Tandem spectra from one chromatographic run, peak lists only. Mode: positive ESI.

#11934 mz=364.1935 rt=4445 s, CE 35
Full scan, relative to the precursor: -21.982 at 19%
m/e	121.9786	275.1447	243.2004	346.3459
rel_int	1000	330	291	222

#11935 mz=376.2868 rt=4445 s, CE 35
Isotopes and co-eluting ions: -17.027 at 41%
m/e	358.6669	357.9409	355.4261	190.9705	341.3076	367.0360	297.2532	319.3496	148.8241	119.0615	335.2689	159.0847	260.8533	270.7311
rel_int	1000	598	271	250	244	212	164	162	121	110	99	97	94	93

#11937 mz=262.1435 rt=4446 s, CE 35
m/e	206.0719	247.2226	202.0743	145.9879	203.1490	246.1902	160.0472
rel_int	1000	646	261	125	92	67	41

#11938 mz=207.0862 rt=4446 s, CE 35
m/e	189.0158	150.9753	133.0250	145.0700	128.9505	89.0206	146.9548	176.0685	110.8675	161.0515	68.9154	177.0652	165.1058	149.1257
rel_int	1000	911	513	329	321	252	252	195	102	79	73	60	53	51

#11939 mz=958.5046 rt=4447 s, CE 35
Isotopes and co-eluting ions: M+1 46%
m/e	796.3194	707.5213	673.4771	922.4240	904.2745
rel_int	1000	85	66	59	45

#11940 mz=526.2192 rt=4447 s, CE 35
m/e	508.2122	504.2050	507.2444	327.2189	446.2787	287.0558	296.0920	495.6894	330.1906	497.9599	375.0784	295.1541	364.4494	280.3099
rel_int	1000	729	710	497	378	376	350	341	302	290	286	280	279	278

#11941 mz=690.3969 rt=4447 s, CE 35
m/e	672.4199	259.3165	588.1558	647.0977	645.9909	556.3019	653.6910	574.4938	217.2445	342.0460	247.0611	420.1482	615.4719	598.5999
rel_int	1000	863	837	660	512	479	430	383	378	331	316	303	286	283

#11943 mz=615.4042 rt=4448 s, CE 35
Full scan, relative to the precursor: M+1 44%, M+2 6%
m/e	523.3946	597.4825	221.2216	579.5304	287.3337	389.3007	505.4382	557.4064	222.9668	411.4286	541.4314	237.2197	509.4940	429.1783
rel_int	1000	606	126	108	102	90	67	49	49	48	48	47	46	45

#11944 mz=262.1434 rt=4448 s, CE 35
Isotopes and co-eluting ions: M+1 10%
m/e	206.0292	247.0780	202.0929	145.9931	203.0930
rel_int	1000	577	294	112	109

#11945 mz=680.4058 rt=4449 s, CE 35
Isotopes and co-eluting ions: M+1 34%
m/e	234.9452	644.9030	251.0309	662.3481	367.0564	262.8993	411.2646	207.0740	279.0798	321.2614	219.0355	322.8328	673.1493	191.0904
rel_int	1000	917	881	736	667	629	563	531	497	478	439	416	294	292

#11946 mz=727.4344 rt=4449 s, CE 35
m/e	236.0995	691.8510	709.0566	683.2822	253.1098	218.9932	323.3820	412.0129	669.6281	376.1255	279.0288	220.9986	265.0195	252.1833
rel_int	1000	911	871	586	545	545	544	492	446	425	420	411	400	397

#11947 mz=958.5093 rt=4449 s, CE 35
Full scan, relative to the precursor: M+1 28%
m/e	796.4291	707.4970	778.3433	922.4560	673.3680
rel_int	1000	104	74	63	59

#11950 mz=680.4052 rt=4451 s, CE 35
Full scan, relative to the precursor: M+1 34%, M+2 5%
m/e	251.0997	206.9673	644.9944	278.8602	219.0681	367.0149	235.0085	644.1207	323.0137	263.0347	191.1538	412.8458	306.8713	454.7374
rel_int	1000	725	610	583	525	457	422	410	339	254	202	199	189	182

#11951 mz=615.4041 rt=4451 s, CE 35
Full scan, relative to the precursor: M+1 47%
m/e	523.2960	597.4539	557.4880	579.3577	509.3370	505.4131	221.0862	429.2743	389.2776	417.2214	287.1898	233.0641	259.2455	541.2109
rel_int	1000	923	125	118	103	100	94	85	71	60	53	49	48	45

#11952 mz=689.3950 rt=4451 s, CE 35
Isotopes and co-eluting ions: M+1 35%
m/e	559.9057	659.4023	634.1389	604.1927	672.6063	419.7232	572.5190	578.6288	608.8749	645.9329	615.2710	509.1998	447.3347	328.1936
rel_int	1000	496	445	438	422	388	385	363	362	361	275	252	240	240

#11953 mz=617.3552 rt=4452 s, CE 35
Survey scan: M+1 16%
m/e	599.5132	524.9699	598.8497	581.6224	295.2127	557.2422	559.4819	313.0010	367.2284	443.2471	573.5903	575.0916	470.0084	531.4114
rel_int	1000	571	550	246	217	150	147	146	138	136	129	107	100	96

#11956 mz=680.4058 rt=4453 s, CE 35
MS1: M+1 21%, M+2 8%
m/e	301.1879	549.1255	250.9399	366.9030	207.0829	234.8884	645.8298	219.0838	263.1073	644.4420	455.0334	252.0002	645.1387	278.8809
rel_int	1000	461	321	311	300	261	261	198	180	164	160	149	140	137

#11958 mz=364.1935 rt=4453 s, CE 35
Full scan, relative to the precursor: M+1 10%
m/e	121.9624	243.2035	346.2854	275.1669
rel_int	1000	294	262	226

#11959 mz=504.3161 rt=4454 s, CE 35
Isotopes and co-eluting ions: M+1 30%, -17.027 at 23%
m/e	486.1755	325.2572	487.0288	461.3001	469.3156	417.4452	423.3690	460.3872	467.9096	458.0817	431.2949	360.0232	349.2969	221.2322
rel_int	1000	665	653	173	171	143	132	121	103	95	89	88	82	82

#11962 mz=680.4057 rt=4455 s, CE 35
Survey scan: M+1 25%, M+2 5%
m/e	301.1165	366.9806	251.0065	234.9694	549.1603	263.0735	323.0684	644.7437	278.8300	411.0066	219.1070	207.0825	645.5694	368.0431
rel_int	1000	644	641	633	572	458	454	445	416	343	343	333	265	260

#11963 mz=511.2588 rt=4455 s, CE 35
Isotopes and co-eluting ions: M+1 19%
m/e	493.4475	351.3434	475.4036	263.1962	453.2775	379.3239	180.9037	365.1590	481.1786	395.3912	466.9661	381.2823	482.5286	435.0975
rel_int	1000	717	644	630	611	505	496	485	460	393	385	313	278	277

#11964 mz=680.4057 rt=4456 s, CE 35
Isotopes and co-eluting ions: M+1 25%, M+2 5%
m/e	301.0201	645.9199	234.9433	324.0396	323.0609	265.2556	251.1165	279.0829	646.9225	302.2396	252.9125	456.0381	550.0933	208.8558
rel_int	1000	924	838	774	642	616	598	598	590	498	476	425	423	406

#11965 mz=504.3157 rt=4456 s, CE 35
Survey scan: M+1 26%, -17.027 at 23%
m/e	486.1556	325.2499	487.2523	433.3226	469.4022	460.4529	367.2916	374.3407	173.1911	307.2965	358.4446	178.1415	328.1960	495.3956
rel_int	1000	629	560	267	240	234	232	231	190	183	172	161	151	151

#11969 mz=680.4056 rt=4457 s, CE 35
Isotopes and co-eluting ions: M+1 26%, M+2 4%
m/e	646.8987	645.6988	235.0580	251.1342	264.1706	367.0613	550.0043	301.1404	302.0903	253.1349	322.9522	221.0406	410.9324	252.1689
rel_int	1000	757	641	607	601	578	530	520	490	478	419	417	413	378

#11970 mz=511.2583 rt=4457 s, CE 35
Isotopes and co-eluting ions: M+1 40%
m/e	493.2612	253.1294	451.1233	501.5657	323.1502	349.2449	321.1460	449.2604	410.5029	296.9858	385.0822	221.1715	207.0247	467.1561
rel_int	1000	874	814	389	385	328	194	189	179	177	148	146	144	143

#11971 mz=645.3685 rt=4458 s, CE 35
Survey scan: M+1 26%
m/e	626.8839	513.2233	571.2672	609.9084	555.1715	542.5342	394.3916	627.4907	281.1247	515.3604	601.5070	479.4858	395.1798	611.0363
rel_int	1000	990	854	781	751	710	697	617	616	601	583	551	537	514

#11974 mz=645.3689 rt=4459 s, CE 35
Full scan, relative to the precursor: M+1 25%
m/e	585.4122	627.3129	443.4858	571.2038	515.4576	531.4584	327.1160	609.5325	598.4622	512.7744	602.5750	530.5751	608.6888	457.0001
rel_int	1000	916	792	787	548	544	488	418	414	396	393	376	342	331

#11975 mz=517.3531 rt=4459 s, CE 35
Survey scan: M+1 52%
m/e	259.1620	499.3704	323.1754	457.5005	443.2261	242.0892	496.0782	387.2382	397.2501	271.0253	263.1432	287.1404	211.1051	409.3284
rel_int	1000	278	134	131	83	75	66	61	60	59	53	52	47	41

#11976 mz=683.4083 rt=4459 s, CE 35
m/e	647.7056	265.1076	253.2213	234.7851	301.9658	303.1544	279.8895	367.2770	254.0331	595.9711	263.0735	297.0070	252.2679	278.7238
rel_int	1000	541	428	370	356	355	333	320	319	301	286	286	280	270

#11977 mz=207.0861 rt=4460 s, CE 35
m/e	189.0000	151.0659	133.0162	128.9481	146.9144	145.0941	88.9656	176.0047	176.9567	179.1106	110.9001	163.0592	160.9212	68.9588
rel_int	1000	747	420	260	244	229	185	134	83	83	77	51	49	48

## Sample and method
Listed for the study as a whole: Petroselinum crispum, blank sample
Acquired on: LTQ-FT (Thermo Fisher Scientific)
Run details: tissue: shoot; cultivar: Paramount; organism: Petroselinum crispum; treatment: greenhouse grown, 34S labeled
Project: LC-MS analysis of parsley
